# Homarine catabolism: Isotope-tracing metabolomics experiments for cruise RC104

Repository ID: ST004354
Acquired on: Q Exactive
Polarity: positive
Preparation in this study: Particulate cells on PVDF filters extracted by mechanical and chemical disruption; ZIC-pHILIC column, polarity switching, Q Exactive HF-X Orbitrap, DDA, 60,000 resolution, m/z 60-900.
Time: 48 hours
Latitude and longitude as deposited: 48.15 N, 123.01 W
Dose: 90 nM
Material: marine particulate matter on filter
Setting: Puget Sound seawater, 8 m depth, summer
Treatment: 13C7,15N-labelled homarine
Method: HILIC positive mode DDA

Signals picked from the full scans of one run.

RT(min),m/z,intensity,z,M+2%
11.14,170.0095,7.2e4,-,-
11.14,168.9539,6.1e4,-,-
11.14,248.1237,2.0e4,-,-
11.14,202.0033,1.8e4,-,-
11.14,166.0830,1.7e4,-,-
11.14,558.0509,1.6e4,-,-
11.14,83.0380,1.5e4,-,-
11.14,252.2176,1.5e4,-,-
11.14,212.0738,1.3e4,-,-
11.17,151.0826,4.8e4,-,-
11.17,122.0845,3.8e4,-,-
11.17,223.9541,2.5e4,-,-
11.17,269.0267,2.1e4,-,-
11.17,84.0574,2.1e4,-,-
11.17,739.1003,1.7e4,-,-
11.17,166.0893,1.5e4,-,-
11.17,197.9637,1.3e4,-,-
11.19,167.0927,5.5e4,-,-
11.19,103.0507,5.0e4,-,-
11.19,160.1079,2.1e4,-,-
11.19,209.0518,1.1e4,-,-
11.21,161.0629,7.3e4,-,-
11.21,104.0741,7.2e4,-,-
11.21,167.0864,4.3e4,-,-
11.21,182.9703,3.9e4,-,-
11.21,191.1025,3.0e4,-,-
11.21,197.0100,3.0e4,-,-
11.21,288.9327,2.4e4,-,-
11.21,188.9681,1.6e4,-,-
11.21,150.0792,1.3e4,-,-
11.23,275.1346,8.1e4,-,-
11.23,186.9711,2.5e4,-,-
11.23,213.9810,2.4e4,-,-
11.23,123.0488,1.8e4,-,-
11.23,141.0668,1.7e4,-,-
11.23,160.9767,1.7e4,-,-
11.23,195.0066,1.3e4,-,-
11.23,199.9607,1.3e4,-,-
11.23,610.0548,1.3e4,-,-
11.25,180.0729,7.3e4,-,-
11.25,265.9292,3.7e4,-,-
11.25,181.1082,1.9e4,-,-
11.25,608.0074,1.5e4,-,-
11.25,254.9005,1.3e4,-,-
11.25,83.0561,1.2e4,-,-
11.27,217.1181,9.0e4,1,-
11.27,285.1441,3.9e4,-,-
11.27,187.9841,2.1e4,-,-
11.27,116.1071,1.9e4,-,-
11.27,247.1286,1.5e4,-,-
11.27,146.0095,1.1e4,-,-
11.27,201.1232,9.9e3,-,-
11.29,60.0581,5.5e4,-,-
11.29,99.0444,3.4e4,-,-
11.29,176.9915,2.5e4,-,-
11.29,174.0104,2.4e4,-,-
11.29,158.0811,2.0e4,-,-
11.29,609.0064,1.6e4,-,-
11.29,416.5559,1.5e4,-,-
11.29,234.1082,1.2e4,-,-
11.29,101.0713,1.0e4,-,-
11.29,178.4553,1.0e4,-,-
11.31,73.5324,6.5e4,-,-
11.31,200.0428,4.2e4,-,-
11.31,203.1389,2.9e4,-,-
11.31,182.9870,2.1e4,-,-
11.33,366.4983,2.0e4,-,-
11.33,230.0895,1.4e4,-,-
11.33,144.1382,1.1e4,-,-
11.35,172.0066,5.4e4,-,-
11.35,269.1050,5.3e4,-,-
11.35,117.9546,3.4e4,-,-
11.35,219.1337,1.8e4,-,-
11.35,214.0171,1.6e4,-,-
11.35,403.1929,1.3e4,-,-
11.35,90.5263,1.3e4,-,-
11.35,83.5364,1.2e4,-,-
11.35,288.9403,1.1e4,-,-
11.37,250.1282,6.0e4,-,-
11.37,293.9299,5.2e4,-,-
11.37,246.1100,3.1e4,-,-
11.37,73.0654,3.0e4,-,-
11.37,185.9871,2.7e4,-,-
11.37,215.0888,2.0e4,-,-
11.37,277.9059,1.7e4,-,-
11.37,147.0912,1.3e4,-,-
11.37,105.1043,1.3e4,-,-
11.37,86.0798,9.4e3,-,-
11.37,126.0373,9.4e3,-,-
11.40,170.9575,6.8e4,-,-
11.40,218.1385,4.1e4,-,-
11.40,201.0108,1.9e4,-,-
11.40,242.1149,1.7e4,-,-
11.40,261.1196,1.5e4,-,-
11.40,285.6457,1.1e4,-,-
11.40,124.9999,1.0e4,-,-
11.41,293.9235,3.1e4,-,-
11.41,230.0786,2.5e4,-,-
11.41,295.9272,2.2e4,-,-
11.41,263.9321,2.0e4,-,-
